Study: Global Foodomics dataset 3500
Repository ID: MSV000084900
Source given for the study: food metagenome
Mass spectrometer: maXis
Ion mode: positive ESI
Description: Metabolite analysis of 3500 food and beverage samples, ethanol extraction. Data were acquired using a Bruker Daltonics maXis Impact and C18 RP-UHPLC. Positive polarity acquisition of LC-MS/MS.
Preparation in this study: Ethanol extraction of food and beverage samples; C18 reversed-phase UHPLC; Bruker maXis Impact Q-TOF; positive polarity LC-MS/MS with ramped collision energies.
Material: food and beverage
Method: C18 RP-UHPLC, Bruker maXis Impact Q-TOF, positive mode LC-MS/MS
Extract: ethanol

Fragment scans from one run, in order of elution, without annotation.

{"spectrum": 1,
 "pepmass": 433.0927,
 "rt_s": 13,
 "x": [185.042,203.052,204.057,221.062,365.105,366.109,367.112],
 "i": [214,666,48,21,999,124,28]}

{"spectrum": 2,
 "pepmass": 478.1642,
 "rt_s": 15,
 "x": [136.049,137.046,140.067,185.041,203.052,204.055,365.105,366.108],
 "i": [34,50,158,174,421,25,999,139]}

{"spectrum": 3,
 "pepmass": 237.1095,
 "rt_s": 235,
 "x": [122.060,136.075,143.081,144.079,145.086,146.092,147.068,148.077,150.091,157.086,158.092,161.079,164.105,172.074,173.081,174.088,176.110,186.090,187.094,188.104,189.078,189.110,190.123,201.115,202.119,203.118,204.101,216.139,217.144,218.154,219.157],
 "i": [48,63,50,64,280,201,61,99,146,94,94,52,112,136,435,340,51,87,166,95,56,154,72,346,999,129,189,56,144,201,48]}

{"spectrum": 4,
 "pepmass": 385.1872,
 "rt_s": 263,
 "x": [114.066,115.069,218.156,257.103,258.103,269.137,272.132,273.126,323.189,325.171],
 "i": [999,54,39,214,96,38,154,45,64,39]}

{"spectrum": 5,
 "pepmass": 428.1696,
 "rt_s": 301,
 "x": [137.085,188.107,201.127,202.122,218.151,228.138,272.160,298.184,326.177,327.176,354.171,355.172,410.163,426.269,428.169],
 "i": [34,52,34,43,158,58,53,56,223,57,135,50,39,69,999]}

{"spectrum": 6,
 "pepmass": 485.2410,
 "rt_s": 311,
 "x": [202.118,211.059,218.158,224.068,239.091,240.093,254.115,255.121,256.126],
 "i": [31,36,34,45,999,166,739,123,21]}

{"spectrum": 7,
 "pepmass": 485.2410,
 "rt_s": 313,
 "x": [211.059,224.066,239.091,240.095,254.114,255.117],
 "i": [57,26,999,159,670,109]}

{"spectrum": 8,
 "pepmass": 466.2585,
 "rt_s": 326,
 "x": [133.062,165.126,178.121,202.111,204.138,218.156,219.155,226.119,232.097,238.121,242.120,244.133,268.129,310.139,446.227,447.261,463.262,464.237,466.259],
 "i": [133,70,116,58,84,205,62,133,62,52,151,146,54,56,104,57,90,86,999]}

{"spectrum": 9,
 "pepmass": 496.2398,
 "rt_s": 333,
 "x": [201.046,218.154,219.157,279.093,280.096],
 "i": [20,250,52,999,228]}

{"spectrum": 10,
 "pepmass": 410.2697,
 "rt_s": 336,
 "x": [147.116,178.123,202.122,218.155,244.169,280.170,294.188,295.192,309.205,310.213,380.220,381.227,392.267,408.219,410.270],
 "i": [25,56,51,35,27,35,80,140,41,30,115,35,33,93,999]}

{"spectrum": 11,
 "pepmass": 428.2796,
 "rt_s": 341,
 "x": [136.076,165.090,178.124,187.112,202.122,203.125,216.137,217.144,218.117,218.157,220.132,336.198,337.197,349.186,362.211,377.226,392.227,392.258,410.271,411.274,415.236,428.279],
 "i": [57,159,113,69,328,168,86,63,87,66,55,127,102,119,100,57,72,102,999,231,74,803]}

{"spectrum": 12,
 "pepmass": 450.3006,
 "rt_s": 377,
 "x": [133.065,147.080,149.094,162.091,174.094,178.126,188.106,190.120,191.142,201.116,202.122,204.097,216.105,216.137,217.144,218.153,219.157,220.161,230.151,232.132,233.154,258.145,268.265,379.201,389.221,403.236,404.245,413.214,415.232,429.254,430.264,431.229,431.260,433.246,447.257],
 "i": [35,21,20,21,28,48,26,31,33,33,108,22,21,137,43,999,161,23,25,55,53,30,24,44,33,90,20,20,22,56,28,31,28,28,25]}

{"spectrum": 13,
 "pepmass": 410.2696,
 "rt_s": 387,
 "x": [109.100,121.100,123.115,127.110,137.130,147.117,165.122,193.120,202.121,216.136,218.154,231.140,232.132,246.134,255.159,272.165,273.165,380.261,392.258,394.241,408.251,410.267],
 "i": [205,115,77,133,59,71,50,75,272,99,53,145,75,51,90,842,191,52,60,56,87,999]}

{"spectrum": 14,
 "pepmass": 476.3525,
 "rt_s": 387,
 "x": [107.086,109.099,138.087,165.126,178.123,202.123,204.100,218.116,218.151,419.273,429.252,443.271,445.282,458.288,473.265,473.316,474.236,474.306,474.335,476.353],
 "i": [55,112,49,56,79,97,48,51,97,70,74,54,61,61,79,115,48,142,180,999]}

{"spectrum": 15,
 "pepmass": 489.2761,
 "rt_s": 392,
 "x": [176.104,189.115,190.124,201.113,202.123,203.124,217.145,218.154,219.157,257.104,258.109,272.128,273.132,473.242],
 "i": [28,21,27,25,121,34,111,999,145,260,45,401,73,30]}

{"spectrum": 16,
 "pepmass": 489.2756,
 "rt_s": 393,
 "x": [190.119,201.115,202.121,203.126,217.145,218.154,219.156,257.105,258.107,272.128,273.130],
 "i": [29,31,135,27,113,999,159,268,63,322,77]}

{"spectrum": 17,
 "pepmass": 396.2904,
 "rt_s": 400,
 "x": [178.122,179.142,180.142,202.122,203.127,216.140,218.153,219.161,232.173,242.155,243.155,258.186,259.187,298.216,299.218,394.268,396.289],
 "i": [23,227,22,147,30,24,108,28,24,266,41,40,22,999,190,45,605]}

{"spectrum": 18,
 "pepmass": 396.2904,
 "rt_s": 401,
 "x": [121.102,178.121,179.142,218.157,242.154,243.157,298.217,299.220,300.226,394.243,394.272,396.288],
 "i": [23,23,33,26,243,51,999,218,24,22,28,576]}

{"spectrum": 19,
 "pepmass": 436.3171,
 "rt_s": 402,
 "x": [121.098,145.101,165.124,174.089,178.123,179.128,202.122,204.100,216.101,216.135,218.153,219.156,242.153,269.132,282.187,419.272,420.266,433.260,434.242,434.305,436.321],
 "i": [50,44,44,55,205,58,157,45,109,55,999,146,96,49,86,355,61,63,65,79,65]}

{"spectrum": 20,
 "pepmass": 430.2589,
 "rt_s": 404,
 "x": [172.076,173.083,186.090,188.106,201.114,202.118,216.138,217.141],
 "i": [25,51,28,81,854,155,999,168]}

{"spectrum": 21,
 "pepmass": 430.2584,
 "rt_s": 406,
 "x": [172.076,173.083,186.090,188.107,201.114,202.118,203.121,216.138,217.140,287.154,401.221,402.232,417.254,419.269],
 "i": [42,35,40,79,860,128,21,999,176,21,37,26,21,36]}

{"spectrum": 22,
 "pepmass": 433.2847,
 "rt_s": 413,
 "x": [133.063,157.088,158.094,159.105,160.076,174.092,174.128,175.133,178.122,186.088,188.107,189.081,200.105,201.115,202.120,203.127,214.122,215.131,216.138,217.142,218.114,218.153,219.159,228.138,229.144,230.153,244.171,245.171,254.152,375.208,401.218,417.253,419.266,420.275,431.271,433.283],
 "i": [36,531,264,67,36,141,825,124,53,140,147,40,118,160,222,43,73,82,999,121,38,512,54,101,42,38,181,41,44,40,40,130,95,50,67,160]}

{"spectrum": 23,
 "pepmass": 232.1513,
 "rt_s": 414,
 "x": [134.058,144.080,145.088,146.060,146.094,147.067,148.074,150.090,158.097,159.071,159.103,160.076,161.083,167.084,172.077,173.083,174.090,175.096,176.106,178.122,185.121,186.090,187.098,188.106,189.079,189.110,190.124,200.106,201.114,202.121,203.125,204.099,215.131,216.139,226.123,230.154],
 "i": [77,86,154,261,62,84,174,159,252,97,95,275,144,76,265,356,411,65,95,151,87,685,718,509,89,129,82,84,999,649,114,122,267,317,66,223]}

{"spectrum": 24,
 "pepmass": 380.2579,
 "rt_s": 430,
 "x": [93.071,147.044,148.076,155.087,157.102,159.118,162.092,164.106,173.077,174.088,176.112,178.122,184.126,187.104,188.105,190.126,199.149,202.121,203.125,212.116,216.139,227.144,292.166,308.195,322.180,322.213,324.198,325.199,338.209,350.212,351.215,352.233,364.227,365.231,378.279,380.258],
 "i": [7,8,6,6,7,8,15,7,7,6,6,7,7,6,17,10,8,88,9,7,14,15,10,7,17,16,14,9,6,9,6,6,124,21,43,999]}

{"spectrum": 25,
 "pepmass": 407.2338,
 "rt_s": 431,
 "x": [120.065,148.064,166.071,174.090,178.121,188.103,190.085,191.145,201.117,202.122,203.126,216.140,217.144,218.154,227.129,241.115,255.125,256.130,270.147,271.151,347.181,349.195,350.200,358.182,360.186,360.236,365.178,375.210,382.345,392.216,392.258,393.218,404.288,405.221,405.256,407.236],
 "i": [68,50,65,67,45,80,31,32,36,934,107,31,65,93,63,54,999,226,229,62,36,60,56,50,30,33,30,29,34,35,61,29,64,47,72,74]}

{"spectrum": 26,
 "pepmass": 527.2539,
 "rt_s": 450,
 "x": [109.066,123.119,165.125,184.075,188.103,201.116,202.125,203.118,216.133,218.153,227.200,228.100,244.132,268.097,269.100,270.111,286.175,331.220,369.231,456.207,457.211,466.214,481.207,483.192,484.203,484.251,485.245,486.249,487.248,512.229,524.298,524.340,525.332,527.254],
 "i": [21,22,36,27,23,35,119,37,31,33,51,29,118,43,24,55,23,23,21,22,21,27,22,51,24,37,999,313,52,53,21,34,23,670]}

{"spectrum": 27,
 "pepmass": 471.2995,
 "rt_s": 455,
 "x": [174.091,188.105,189.112,190.124,201.110,202.122,203.125,204.135,216.137,217.142,218.153,219.154,228.137,229.144,230.150,231.011,232.148,239.130,242.153,244.131,244.168,254.153,255.157,258.185,347.183,376.211,394.219,397.259,402.225,417.248,432.271,433.283,450.282,451.287,469.242,471.301],
 "i": [62,80,47,42,36,469,104,69,100,45,154,151,346,72,67,37,37,39,69,37,66,176,75,39,53,43,63,45,57,40,146,39,457,149,143,999]}

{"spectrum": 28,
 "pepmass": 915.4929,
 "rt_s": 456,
 "x": [239.236,240.240,379.245,380.248,397.257,425.253,429.249,430.250,465.288,469.241,470.245,471.245],
 "i": [57,36,102,28,32,49,44,40,25,999,239,38]}

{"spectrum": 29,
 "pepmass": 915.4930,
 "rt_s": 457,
 "x": [239.237,240.241,379.245,380.248,397.255,425.251,429.250,430.250,464.284,465.289,469.241,470.245,471.249],
 "i": [56,27,130,29,26,40,33,24,20,22,999,250,48]}

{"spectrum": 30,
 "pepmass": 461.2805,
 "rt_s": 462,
 "x": [109.100,145.014,173.083,174.091,178.122,188.107,192.133,202.123,216.139,217.140,218.149,230.153,239.235,258.148,259.150,272.163,273.170,274.179,275.184,331.215,362.201,363.213,387.173,401.195,403.240,404.239,415.199,416.205,417.252,418.260,430.228,431.232,445.248,446.252,447.256,461.279],
 "i": [58,58,78,61,183,594,104,124,335,54,57,85,121,366,54,72,514,611,107,52,72,81,81,60,223,63,303,127,55,125,148,76,999,288,66,752]}

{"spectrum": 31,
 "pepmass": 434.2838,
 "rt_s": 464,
 "x": [95.085,150.091,157.091,164.108,174.090,174.128,176.107,178.122,179.125,188.106,189.113,190.122,201.115,202.123,203.129,214.125,215.134,216.137,217.143,218.153,219.158,220.128,228.138,230.150,239.237,244.168,258.184,292.175,348.154,375.207,378.199,389.214,391.237,392.255,406.166,419.274],
 "i": [34,62,41,38,70,70,66,722,91,129,41,53,46,337,55,33,36,417,167,999,125,35,62,48,33,199,209,54,41,92,64,33,83,36,64,36]}

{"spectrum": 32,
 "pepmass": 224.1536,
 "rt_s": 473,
 "x": [133.053,134.059,143.075,144.081,145.090,146.060,147.067,148.075,157.086,158.071,158.096,159.070,159.104,160.075,161.081,162.090,171.103,172.080,173.083,174.091,174.129,175.096,176.105,186.091,186.122,187.099,188.106,189.113,190.085,190.120,200.106,202.122,203.126,216.135,217.143,218.153],
 "i": [68,50,50,117,88,251,106,78,57,49,80,118,48,464,122,67,70,56,193,999,61,189,53,94,58,159,357,78,60,48,59,946,91,142,70,100]}

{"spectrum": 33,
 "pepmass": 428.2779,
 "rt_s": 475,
 "x": [95.085,109.100,121.101,135.116,138.092,145.101,150.092,161.094,178.123,187.148,190.121,201.113,202.124,213.078,215.129,216.142,218.116,228.136,230.154,232.136,239.237,241.108,242.114,245.189,256.133,257.244,259.120,260.121,274.144,275.148,340.229,410.269,411.270,413.257,426.263,428.279],
 "i": [49,60,47,40,51,48,46,42,70,49,50,77,121,39,59,115,42,117,100,48,35,385,43,42,98,44,999,94,520,39,38,72,38,73,75,747]}

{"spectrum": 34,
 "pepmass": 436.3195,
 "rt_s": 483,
 "x": [107.085,123.115,135.065,136.075,137.082,160.038,163.113,164.106,165.109,175.146,177.129,188.106,189.106,190.121,201.115,201.160,202.123,203.126,204.137,216.137,217.142,218.154,219.173,220.177,228.140,347.180,360.189,375.208,376.210,377.223,389.223,390.237,391.234,392.247,433.286,434.294],
 "i": [45,40,39,51,41,41,228,487,90,55,86,58,44,45,93,39,274,117,42,293,107,780,999,174,72,68,37,201,67,45,44,83,98,58,139,153]}

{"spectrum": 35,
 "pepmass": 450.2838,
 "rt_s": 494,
 "x": [188.106,201.117,202.122,214.121,215.128,216.137,217.144,230.153,231.155,233.189,258.184,347.175,361.191,362.197,371.212,373.192,375.207,387.207,388.211,401.223,402.226,403.235,415.238,416.246,417.249,431.269,432.273,433.277,450.290],
 "i": [85,34,86,21,27,174,57,67,20,34,63,31,84,21,22,57,52,87,38,337,110,41,35,102,23,999,287,58,27]}

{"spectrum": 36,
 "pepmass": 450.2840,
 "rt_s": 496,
 "x": [188.106,201.107,202.123,214.114,216.137,229.133,230.151,232.133,233.191,247.143,331.144,346.168,347.173,360.184,361.190,373.191,374.198,375.206,376.211,387.207,388.213,389.222,401.223,402.226,403.235,415.240,416.246,417.248,431.270,432.272,433.275,450.284],
 "i": [29,26,70,26,54,88,24,47,43,74,28,30,45,60,40,41,29,146,44,80,39,39,241,72,26,42,302,77,999,300,51,48]}

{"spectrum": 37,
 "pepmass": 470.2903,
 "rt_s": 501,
 "x": [109.101,123.116,139.076,149.133,151.146,167.143,188.106,189.113,190.124,195.138,196.142,201.120,202.123,204.138,216.096,216.138,217.140,218.117,218.145,219.123,228.141,230.155,234.149,235.152,244.170,256.167,258.182,406.251,421.278,434.245,449.273,457.289,467.260,468.268,468.320,470.290],
 "i": [30,25,33,40,44,42,313,38,24,143,29,23,71,44,24,999,187,156,44,68,51,21,796,156,22,29,24,33,138,46,86,43,53,24,45,710]}

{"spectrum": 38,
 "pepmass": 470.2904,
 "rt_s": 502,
 "x": [109.099,135.118,139.076,149.132,151.147,165.122,188.107,189.110,191.140,195.138,202.122,204.139,216.138,217.143,218.116,219.123,228.141,233.141,234.148,235.152,241.108,242.155,251.045,258.187,410.268,419.266,420.271,421.270,422.279,443.267,449.271,457.281,467.260,468.268,468.315,470.289],
 "i": [72,45,44,67,52,42,394,71,49,104,130,261,999,165,139,80,75,69,872,190,45,53,45,126,49,47,55,129,43,71,105,106,177,53,80,639]}

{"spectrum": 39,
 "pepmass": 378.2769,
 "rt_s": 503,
 "x": [119.086,133.099,145.099,150.089,161.131,176.104,178.122,185.132,188.105,189.113,202.121,204.105,218.153,322.216,330.186,331.189,345.203,360.233,378.279],
 "i": [90,53,59,67,49,42,69,69,52,47,177,45,180,163,999,280,60,243,170]}

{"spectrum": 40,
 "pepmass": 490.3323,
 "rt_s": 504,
 "x": [174.092,202.122,215.129,216.136,218.153,228.137,230.154,240.136,242.151,254.153,256.165,258.188,268.174,272.165,272.194,273.191,274.143,275.153,284.162,298.179,299.183,406.273,432.292,433.288,442.312,458.268,460.293,470.304,472.325,473.284,474.300,475.304,487.276,488.281,488.317,490.332],
 "i": [40,165,110,49,83,41,390,60,41,36,59,41,34,37,38,50,70,44,36,243,43,63,162,90,134,50,36,49,47,57,52,46,141,98,156,999]}
